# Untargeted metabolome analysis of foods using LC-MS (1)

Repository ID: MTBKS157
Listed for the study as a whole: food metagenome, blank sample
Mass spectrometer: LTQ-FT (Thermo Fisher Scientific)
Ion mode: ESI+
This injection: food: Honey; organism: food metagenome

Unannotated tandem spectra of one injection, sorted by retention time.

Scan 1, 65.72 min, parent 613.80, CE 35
- ++++ (above 50% of base peak): 300.074, 325.085, 330.923, 362.942, 555.670, 558.613, 595.190, 604.173
- +++ (15-50%): 287.289, 295.929, 433.338, 448.308, 481.431, 510.213, 512.695, 516.108, 518.391, 523.144, 533.307, 542.390, 567.421, 577.549, 596.104
- ++ (4-15%): 197.130, 381.470, 552.146

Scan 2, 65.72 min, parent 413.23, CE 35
- ++++ (above 50% of base peak): 395.283
- +++ (15-50%): 297.209, 325.204
- ++ (4-15%): 198.995, 209.179, 241.254, 254.864, 269.123, 281.136, 292.898, 313.250, 319.317, 353.421, 355.024, 365.653, 369.400, 377.319, 394.148
- + (below 4%): 197.088, 207.219, 217.155, 235.142, 264.046, 285.155, 299.301, 311.221, 339.130, 340.192

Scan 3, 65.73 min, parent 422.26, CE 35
- ++++ (above 50% of base peak): 404.238
- +++ (15-50%): 332.179, 368.981, 386.725
- ++ (4-15%): 123.055, 130.919, 199.068, 229.006, 264.010, 270.847, 279.135, 283.176, 285.078, 285.935, 287.032, 308.053, 310.251, 311.004, 319.051, 355.340, 355.974, 359.301, 362.792, 376.701, 379.060, 391.768, 394.023, 405.262

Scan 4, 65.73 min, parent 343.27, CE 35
- ++++ (above 50% of base peak): 325.272
- ++ (4-15%): 307.152
- + (below 4%): 265.076, 289.150

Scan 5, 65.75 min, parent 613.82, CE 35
- ++++ (above 50% of base peak): 451.212, 554.074, 577.085, 580.082, 582.274, 595.211
- +++ (15-50%): 220.920, 281.036, 467.338, 491.992, 525.241, 537.248, 553.063, 554.982, 567.505, 585.205, 596.395, 604.762
- ++ (4-15%): 356.200, 367.245, 427.192, 439.423, 452.793, 487.363, 523.659, 529.165, 569.229, 569.941

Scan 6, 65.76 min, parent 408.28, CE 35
- ++++ (above 50% of base peak): 390.233
- +++ (15-50%): 318.319, 354.925, 362.160, 364.308, 367.891, 391.205
- ++ (4-15%): 186.180, 265.278, 290.293, 303.336, 308.315, 311.182, 315.298, 327.682, 330.362, 332.247, 337.297, 344.084, 346.109, 347.308, 348.379, 349.235, 359.111, 363.024, 367.275, 374.052, 379.981

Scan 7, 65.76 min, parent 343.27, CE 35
- ++++ (above 50% of base peak): 325.218
- + (below 4%): 325.939

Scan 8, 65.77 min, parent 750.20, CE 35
- ++++ (above 50% of base peak): 656.199, 665.565, 730.303
- +++ (15-50%): 407.016, 553.067, 568.971, 616.694, 728.240
- ++ (4-15%): 731.203

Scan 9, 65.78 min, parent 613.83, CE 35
- ++++ (above 50% of base peak): 362.280
- +++ (15-50%): 424.122, 451.340, 484.212, 568.364, 577.581, 595.243
- ++ (4-15%): 319.006, 331.172, 467.678, 567.359, 596.185

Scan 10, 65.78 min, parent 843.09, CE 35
- ++++ (above 50% of base peak): 433.227, 757.065, 774.584
- +++ (15-50%): 443.499, 485.361, 493.393, 565.665, 663.146, 731.165, 752.585, 796.503, 799.575, 808.826
- ++ (4-15%): 297.212, 669.044, 680.384, 694.711, 770.904, 780.271, 807.110

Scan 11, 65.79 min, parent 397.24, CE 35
- ++++ (above 50% of base peak): 379.352
- ++ (4-15%): 303.249, 388.045
- + (below 4%): 239.241, 306.818, 337.206, 361.192, 380.325

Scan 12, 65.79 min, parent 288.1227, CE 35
- ++++ (above 50% of base peak): 200.025
- +++ (15-50%): 281.016
- ++ (4-15%): 272.253
- + (below 4%): 215.101, 273.110

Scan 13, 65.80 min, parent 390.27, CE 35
- ++++ (above 50% of base peak): 341.346, 355.103, 372.375, 373.123
- +++ (15-50%): 175.028, 284.165, 300.104, 344.741, 354.290, 358.787, 362.241
- ++ (4-15%): 240.909, 271.838, 323.061, 333.057, 349.234

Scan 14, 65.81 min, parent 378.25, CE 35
- ++++ (above 50% of base peak): 359.906
- +++ (15-50%): 122.870, 147.166, 176.973, 222.866, 262.127, 289.077, 304.162, 318.127, 361.359, 368.677
- ++ (4-15%): 110.936, 129.160, 134.920, 144.970, 149.019, 168.930, 216.936, 235.010, 270.926, 275.095, 324.332, 325.000, 328.668, 343.262, 346.942, 357.224
- + (below 4%): 180.968

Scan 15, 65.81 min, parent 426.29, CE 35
- ++++ (above 50% of base peak): 408.290
- +++ (15-50%): 327.213, 383.984, 390.357, 403.283, 409.231
- ++ (4-15%): 138.973, 152.117, 181.055, 184.868, 214.106, 241.006, 251.140, 255.149, 264.196, 264.813, 284.912, 324.241, 328.260, 333.249, 367.322, 380.794, 391.123, 399.136
- + (below 4%): 280.884

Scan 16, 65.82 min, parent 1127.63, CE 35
- ++++ (above 50% of base peak): 1016.898

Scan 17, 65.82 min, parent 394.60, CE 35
- ++++ (above 50% of base peak): 377.363
- +++ (15-50%): 376.330
- ++ (4-15%): 215.164, 242.185, 271.288, 299.697, 313.812, 337.388, 345.009, 359.273
- + (below 4%): 241.098, 306.246, 326.352, 338.283, 350.174, 356.186, 363.338

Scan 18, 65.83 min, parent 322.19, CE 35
- ++++ (above 50% of base peak): 304.098
- +++ (15-50%): 232.098, 266.244, 281.332, 287.028, 294.161, 305.167
- ++ (4-15%): 95.080, 155.927, 159.854, 168.969, 220.785, 224.211, 240.257, 277.224, 278.265, 280.269, 284.260, 295.029
- + (below 4%): 222.267, 234.227, 267.791

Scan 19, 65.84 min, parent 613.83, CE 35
- ++++ (above 50% of base peak): 219.983, 522.674
- +++ (15-50%): 210.926, 298.100, 326.273, 421.193, 433.508
- ++ (4-15%): 494.028, 587.197

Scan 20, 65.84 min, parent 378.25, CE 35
- ++++ (above 50% of base peak): 360.186
- +++ (15-50%): 288.114, 341.993, 343.089, 361.168
- ++ (4-15%): 115.011, 137.108, 144.890, 162.830, 165.024, 167.122, 179.098, 183.112, 185.196, 191.022, 198.232, 228.926, 238.086, 254.757, 258.212, 278.331, 279.025, 286.355, 289.065, 291.196, 325.141, 332.891, 355.151

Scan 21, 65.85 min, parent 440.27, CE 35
- ++++ (above 50% of base peak): 288.247, 353.248, 393.844, 421.807, 422.415
- +++ (15-50%): 149.112, 201.071, 295.034, 306.165, 326.222, 386.974, 404.747, 405.666, 407.260, 412.507, 423.337
- ++ (4-15%): 193.063, 196.020, 259.208, 276.950, 280.225, 292.090, 330.305, 342.288, 350.178, 377.188, 396.257, 410.868

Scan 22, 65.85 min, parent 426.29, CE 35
- ++++ (above 50% of base peak): 408.143
- +++ (15-50%): 189.032, 203.891, 281.276, 323.326, 355.164, 366.268, 409.211
- ++ (4-15%): 174.210, 196.141, 210.160, 245.225, 276.960, 311.217, 312.255, 321.167, 351.377, 379.430, 380.727, 389.879, 396.405

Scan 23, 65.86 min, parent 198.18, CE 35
- ++++ (above 50% of base peak): 68.918, 95.002, 97.056, 100.019, 106.982, 120.983, 168.170, 180.031
- +++ (15-50%): 71.964, 78.976, 86.086, 93.110, 95.995, 109.008, 113.983, 124.018, 124.978, 134.925, 139.132, 150.010, 154.081, 156.903, 170.220, 181.084
- ++ (4-15%): 70.959, 83.940, 125.903, 133.861

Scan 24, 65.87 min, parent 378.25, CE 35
- ++++ (above 50% of base peak): 360.043, 360.789
- +++ (15-50%): 144.912, 278.063, 287.826, 297.206, 329.175, 336.243, 342.095, 350.297, 368.951
- ++ (4-15%): 121.066, 158.890, 166.117, 172.934, 190.909, 198.070, 234.077, 236.115, 252.252, 294.131, 299.338, 306.928, 318.358, 324.227, 334.385, 343.065, 347.425

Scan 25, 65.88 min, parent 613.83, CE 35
- ++++ (above 50% of base peak): 416.869, 424.046, 595.255, 596.410
- +++ (15-50%): 280.032, 323.280, 346.005, 371.335, 395.218, 452.401, 481.435, 483.158, 509.423, 530.394, 567.586, 568.765, 579.552
- ++ (4-15%): 251.299, 353.058, 396.426, 422.140, 432.828, 437.337, 439.429, 451.198, 545.195, 553.468, 562.951

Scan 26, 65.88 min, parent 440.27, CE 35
- ++++ (above 50% of base peak): 290.322, 404.148
- +++ (15-50%): 208.206, 222.866, 368.219, 420.439, 422.470, 423.472, 429.133
- ++ (4-15%): 184.994, 187.193, 313.386, 358.978, 366.853, 382.218, 402.715

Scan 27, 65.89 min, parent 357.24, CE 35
- ++++ (above 50% of base peak): 339.251
- ++ (4-15%): 321.172

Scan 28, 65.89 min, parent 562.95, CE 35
- ++++ (above 50% of base peak): 544.343, 545.332
- +++ (15-50%): 183.039, 285.110, 326.367, 415.822, 464.466, 502.293, 513.270, 526.991, 528.271, 534.742, 540.451
- ++ (4-15%): 171.100, 311.298, 327.394, 336.234, 394.205, 395.296, 401.142, 432.336, 433.116, 472.805, 478.528, 525.434, 528.999, 553.331, 554.900

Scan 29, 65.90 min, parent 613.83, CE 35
- ++++ (above 50% of base peak): 595.147, 596.363
- +++ (15-50%): 307.322, 338.965, 386.270, 387.396, 389.041, 391.383, 425.211, 455.464, 466.320, 492.856, 496.462, 525.344, 537.300, 560.370, 577.725, 580.202
- ++ (4-15%): 250.207, 410.133, 431.144, 479.398, 509.589, 521.054, 546.777, 570.637, 590.298, 598.615

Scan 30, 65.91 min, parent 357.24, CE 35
- ++++ (above 50% of base peak): 339.301
- +++ (15-50%): 321.342
- ++ (4-15%): 135.957, 151.196, 176.967, 241.224
- + (below 4%): 163.146
